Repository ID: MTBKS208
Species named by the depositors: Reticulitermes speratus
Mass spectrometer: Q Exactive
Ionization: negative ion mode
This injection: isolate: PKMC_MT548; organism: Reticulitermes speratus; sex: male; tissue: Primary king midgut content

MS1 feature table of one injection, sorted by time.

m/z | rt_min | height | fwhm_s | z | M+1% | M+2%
380.9570 | 58.03 | 2.3e4 | 108 | - | - | -
314.9694 | 58.03 | 1.9e4 | 186 | - | - | -
502.0823 | 58.03 | 1.9e4 | 18 | - | - | -
399.9267 | 58.03 | 1.8e4 | 90 | - | - | -
441.9297 | 58.07 | 3.6e4 | 66 | - | - | -
229.9365 | 58.07 | 3.0e4 | 22 | - | - | -
356.8299 | 58.07 | 2.8e4 | 40 | - | - | -
334.8636 | 58.07 | 1.8e4 | 35 | - | - | -
535.2253 | 58.10 | 2.4e4 | 24 | - | - | -
616.7128 | 58.10 | 1.6e4 | 11 | - | - | -
473.9500 | 58.10 | 1.5e4 | 50 | - | - | -
401.0435 | 58.14 | 3.2e4 | 33 | - | - | -
381.9996 | 58.14 | 2.3e4 | 26 | - | - | -
460.0357 | 58.14 | 2.2e4 | 48 | - | - | -
411.9522 | 58.14 | 1.6e4 | 73 | - | - | -
289.9728 | 58.14 | 1.6e4 | 24 | - | - | -
395.9263 | 58.18 | 2.6e4 | 81 | - | - | -
350.9104 | 58.18 | 2.1e4 | 28 | - | - | -
466.7908 | 58.18 | 1.6e4 | 13 | - | - | -
490.7539 | 58.18 | 1.4e4 | 31 | - | - | -
372.0070 | 58.18 | 1.4e4 | 11 | - | - | -
433.0772 | 58.21 | 2.3e4 | 15 | - | - | -
248.9215 | 58.25 | 2.2e4 | 79 | - | - | -
235.9185 | 58.25 | 1.7e4 | 73 | - | - | -
535.7715 | 58.28 | 2.0e4 | 17 | - | - | -
588.0384 | 58.28 | 1.5e4 | 15 | - | - | -
308.0020 | 58.28 | 1.3e4 | 15 | - | - | -
319.8871 | 58.32 | 3.1e4 | 92 | - | - | -
340.8537 | 58.32 | 2.9e4 | 13 | - | - | -
296.9973 | 58.32 | 2.2e4 | 141 | - | - | -
282.9497 | 58.32 | 2.0e4 | 53 | - | - | -
488.7543 | 58.32 | 1.9e4 | 90 | - | - | -
326.8464 | 58.32 | 1.6e4 | 26 | - | - | -
484.7891 | 58.36 | 2.4e4 | 44 | - | - | -
625.8191 | 58.36 | 2.3e4 | 33 | - | - | -
452.7887 | 58.36 | 2.1e4 | 41 | - | - | -
484.9797 | 58.36 | 1.5e4 | 26 | - | - | -
235.9170 | 58.36 | 1.3e4 | 90 | - | - | -
584.7443 | 58.39 | 3.6e4 | 75 | - | - | -
324.9641 | 58.39 | 1.7e4 | 37 | - | - | -
231.9171 | 58.39 | 1.6e4 | 26 | - | - | -
434.8184 | 58.39 | 1.4e4 | 15 | - | - | -
283.9579 | 58.39 | 1.4e4 | 17 | - | - | -
463.7667 | 58.43 | 3.7e4 | 126 | - | - | -
517.7730 | 58.43 | 2.4e4 | 90 | - | - | -
543.7984 | 58.43 | 2.3e4 | 128 | - | - | -
253.1441 | 58.43 | 2.1e4 | 112 | - | - | -
539.7861 | 58.43 | 2.0e4 | 42 | - | - | -
350.9288 | 58.43 | 2.0e4 | 26 | - | - | -
239.1284 | 58.43 | 1.9e4 | 50 | - | - | -
311.9725 | 58.43 | 1.8e4 | 26 | - | - | -
457.7840 | 58.47 | 2.2e4 | 88 | - | - | -
277.1805 | 58.47 | 1.9e4 | 66 | - | - | -
320.8856 | 58.47 | 1.7e4 | 33 | - | - | -
333.9744 | 58.47 | 1.4e4 | 13 | - | - | -
323.8997 | 58.50 | 2.7e4 | 62 | - | - | -
541.7846 | 58.50 | 2.5e4 | 79 | - | - | -
434.0362 | 58.50 | 1.9e4 | 19 | - | - | -
265.1478 | 58.54 | 1.8e4 | 44 | - | - | -
261.8507 | 58.54 | 1.8e4 | 28 | - | - | -
358.8506 | 58.54 | 1.6e4 | 41 | - | - | -
322.9635 | 58.54 | 1.6e4 | 26 | - | - | -
434.8920 | 58.57 | 2.3e4 | 99 | - | - | -
249.1491 | 58.57 | 1.3e4 | 30 | - | - | -
469.9258 | 58.61 | 2.7e4 | 108 | - | - | -
554.8385 | 58.61 | 2.0e4 | 26 | - | - | -
468.7858 | 58.61 | 1.8e4 | 16 | - | - | -
544.8060 | 58.64 | 3.3e4 | 166 | - | - | -
466.7910 | 58.64 | 2.8e4 | 11 | - | - | -
611.7166 | 58.64 | 2.7e4 | 51 | - | - | -
321.9071 | 58.64 | 2.2e4 | 54 | - | - | -
553.8873 | 58.64 | 1.8e4 | 41 | - | - | -
350.9291 | 58.64 | 1.7e4 | 34 | - | - | -
516.2399 | 58.64 | 1.7e4 | 26 | - | - | -
460.0355 | 58.64 | 1.6e4 | 27 | - | - | -
596.1056 | 58.64 | 1.4e4 | 20 | - | - | -
321.9643 | 58.64 | 1.3e4 | 18 | - | - | -
654.7188 | 58.68 | 1.9e4 | 35 | - | - | -
237.9296 | 58.68 | 1.8e4 | 20 | - | - | -
362.9723 | 58.68 | 1.7e4 | 17 | - | - | -
482.8376 | 58.72 | 3.0e4 | 60 | - | - | -
356.8302 | 58.72 | 2.6e4 | 14 | - | - | -
525.8427 | 58.72 | 2.3e4 | 86 | - | - | -
326.1872 | 58.72 | 1.9e4 | 108 | - | - | -
231.0055 | 58.72 | 1.3e4 | 27 | - | - | -
340.8571 | 58.76 | 3.2e4 | 54 | - | - | -
452.0408 | 58.76 | 3.0e4 | 57 | - | - | -
554.7422 | 58.76 | 2.9e4 | 95 | - | - | -
289.9726 | 58.76 | 2.7e4 | 64 | - | - | -
271.0070 | 58.76 | 1.9e4 | 108 | - | - | -
545.9917 | 58.76 | 1.8e4 | 29 | - | - | -
569.7054 | 58.76 | 1.5e4 | 43 | - | - | -
383.8801 | 58.79 | 3.7e4 | 49 | - | - | -
671.8110 | 58.79 | 2.5e4 | 29 | - | - | -
372.0072 | 58.79 | 2.5e4 | 60 | - | - | -
498.1781 | 58.79 | 2.5e4 | 64 | - | - | -
543.7120 | 58.79 | 2.1e4 | 45 | - | - | -
520.7746 | 58.79 | 2.0e4 | 45 | - | - | -
495.0509 | 58.79 | 1.5e4 | 13 | - | - | -
595.7522 | 58.79 | 1.4e4 | 18 | - | - | -
296.8818 | 58.83 | 2.1e4 | 134 | - | - | -
677.6983 | 58.83 | 1.9e4 | 30 | - | - | -
459.7816 | 58.83 | 1.6e4 | 11 | - | - | -
512.7923 | 58.86 | 2.5e4 | 106 | - | - | -
416.0254 | 58.86 | 2.5e4 | 38 | - | - | -
357.9777 | 58.86 | 2.2e4 | 57 | - | - | -
507.7961 | 58.86 | 2.1e4 | 49 | - | - | -
433.0773 | 58.86 | 2.0e4 | 58 | - | - | -
616.7129 | 58.86 | 1.7e4 | 18 | - | - | -
263.1651 | 58.86 | 1.7e4 | 42 | - | - | -
328.9835 | 58.86 | 1.4e4 | 20 | - | - | -
315.1807 | 58.90 | 1.4e4 | 27 | - | - | -
484.8335 | 58.94 | 2.9e4 | 59 | - | - | -
334.8633 | 58.94 | 2.7e4 | 15 | - | - | -
375.8424 | 58.94 | 2.6e4 | 160 | - | - | -
229.9201 | 58.94 | 2.4e4 | 53 | - | - | -
348.8685 | 58.94 | 1.6e4 | 42 | - | - | -
362.9109 | 58.98 | 3.9e4 | 130 | - | - | -
504.7786 | 58.98 | 3.1e4 | 31 | - | - | -
539.7857 | 58.98 | 2.6e4 | 54 | - | - | -
481.8368 | 58.98 | 2.6e4 | 99 | - | - | -
490.7531 | 58.98 | 1.5e4 | 22 | - | - | -
317.9651 | 59.02 | 3.5e4 | 58 | - | - | -
242.9364 | 59.02 | 3.2e4 | 45 | - | - | -
621.7290 | 59.02 | 2.8e4 | 54 | - | - | -
468.0145 | 59.02 | 2.1e4 | 40 | - | - | -
334.9551 | 59.02 | 1.8e4 | 16 | - | - | -
307.8975 | 59.06 | 3.6e4 | 66 | - | - | -
430.8947 | 59.06 | 2.3e4 | 27 | - | - | -
282.9497 | 59.06 | 2.3e4 | 40 | - | - | -
495.7902 | 59.06 | 2.3e4 | 45 | - | - | -
397.9080 | 59.06 | 2.2e4 | 31 | - | - | -
484.7886 | 59.06 | 2.2e4 | 38 | - | - | -
233.9462 | 59.06 | 1.9e4 | 16 | - | - | -
381.9998 | 59.06 | 1.7e4 | 29 | - | - | -
299.1493 | 59.06 | 1.6e4 | 31 | - | - | -
226.9623 | 59.06 | 1.5e4 | 69 | - | - | -
285.1342 | 59.06 | 1.4e4 | 23 | - | - | -
307.0058 | 59.06 | 1.4e4 | 27 | - | - | -
274.8586 | 59.06 | 1.3e4 | 18 | - | - | -
613.7151 | 59.09 | 2.8e4 | 51 | - | - | -
646.7137 | 59.09 | 2.3e4 | 71 | - | - | -
511.8396 | 59.09 | 2.2e4 | 24 | - | - | -
545.9911 | 59.09 | 2.1e4 | 20 | - | - | -
325.9597 | 59.09 | 1.4e4 | 40 | - | - | -
431.9953 | 59.09 | 1.4e4 | 20 | - | - | -
355.1005 | 59.13 | 3.7e4 | 146 | - | - | -
342.8241 | 59.13 | 3.7e4 | 60 | - | - | -
378.9805 | 59.13 | 1.3e4 | 40 | - | - | -
263.8893 | 59.16 | 3.3e4 | 55 | - | - | -
333.9389 | 59.16 | 2.2e4 | 71 | - | - | -
274.8897 | 59.16 | 1.9e4 | 18 | - | - | -
243.1597 | 59.16 | 1.6e4 | 13 | - | - | -
328.9565 | 59.16 | 1.6e4 | 33 | - | - | -
243.9524 | 59.16 | 1.5e4 | 22 | - | - | -
453.9992 | 59.20 | 3.9e4 | 64 | - | - | -
298.9396 | 59.20 | 2.9e4 | 71 | - | - | -
450.8663 | 59.20 | 2.8e4 | 119 | - | - | -
256.9391 | 59.20 | 2.4e4 | 84 | - | - | -
296.9975 | 59.20 | 2.4e4 | 26 | - | - | -
278.9870 | 59.20 | 2.0e4 | 11 | - | - | -
466.8630 | 59.20 | 1.7e4 | 20 | - | - | -
244.9849 | 59.20 | 1.6e4 | 34 | - | - | -
555.7412 | 59.20 | 1.6e4 | 24 | - | - | -
556.8392 | 59.24 | 3.8e4 | 177 | - | - | -
259.9267 | 59.24 | 3.7e4 | 36 | - | - | -
567.7931 | 59.24 | 2.5e4 | 22 | - | - | -
311.9730 | 59.24 | 2.2e4 | 22 | - | - | -
342.8770 | 59.24 | 2.2e4 | 60 | - | - | -
265.1478 | 59.24 | 1.8e4 | 25 | - | - | -
433.8985 | 59.24 | 1.6e4 | 22 | - | - | -
569.8889 | 59.28 | 3.3e4 | 54 | - | - | -
535.2257 | 59.28 | 2.6e4 | 60 | - | - | -
332.8828 | 59.28 | 2.5e4 | 38 | - | - | -
520.7743 | 59.28 | 2.4e4 | 22 | - | - | -
488.7544 | 59.28 | 2.0e4 | 20 | - | - | -
537.7478 | 59.28 | 2.0e4 | 27 | - | - | -
356.8296 | 59.28 | 1.5e4 | 26 | - | - | -
466.9764 | 59.28 | 1.5e4 | 18 | - | - | -
296.8820 | 59.28 | 1.4e4 | 26 | - | - | -
399.8534 | 59.32 | 2.9e4 | 242 | - | - | -
728.6949 | 59.32 | 2.4e4 | 25 | - | - | -
395.9261 | 59.32 | 2.3e4 | 22 | - | - | -
391.0308 | 59.32 | 2.2e4 | 56 | - | - | -
509.7956 | 59.32 | 2.2e4 | 75 | - | - | -
297.8685 | 59.32 | 2.0e4 | 31 | - | - | -
497.8841 | 59.32 | 2.0e4 | 126 | - | - | -
441.9734 | 59.32 | 2.0e4 | 56 | - | - | -
481.8372 | 59.32 | 1.9e4 | 18 | - | - | -
378.7774 | 59.32 | 1.8e4 | 20 | - | - | -
229.1437 | 59.32 | 1.8e4 | 62 | - | - | -
553.8877 | 59.32 | 1.4e4 | 25 | - | - | -
334.8633 | 59.36 | 1.5e4 | 18 | - | - | -
273.9181 | 59.39 | 3.2e4 | 51 | - | - | -
331.8846 | 59.39 | 1.4e4 | 47 | - | - | -
252.9962 | 59.43 | 3.7e4 | 29 | - | - | -
438.9280 | 59.43 | 2.6e4 | 101 | - | - | -
546.8068 | 59.43 | 1.9e4 | 27 | - | - | -
280.9082 | 59.46 | 2.6e4 | 25 | - | - | -
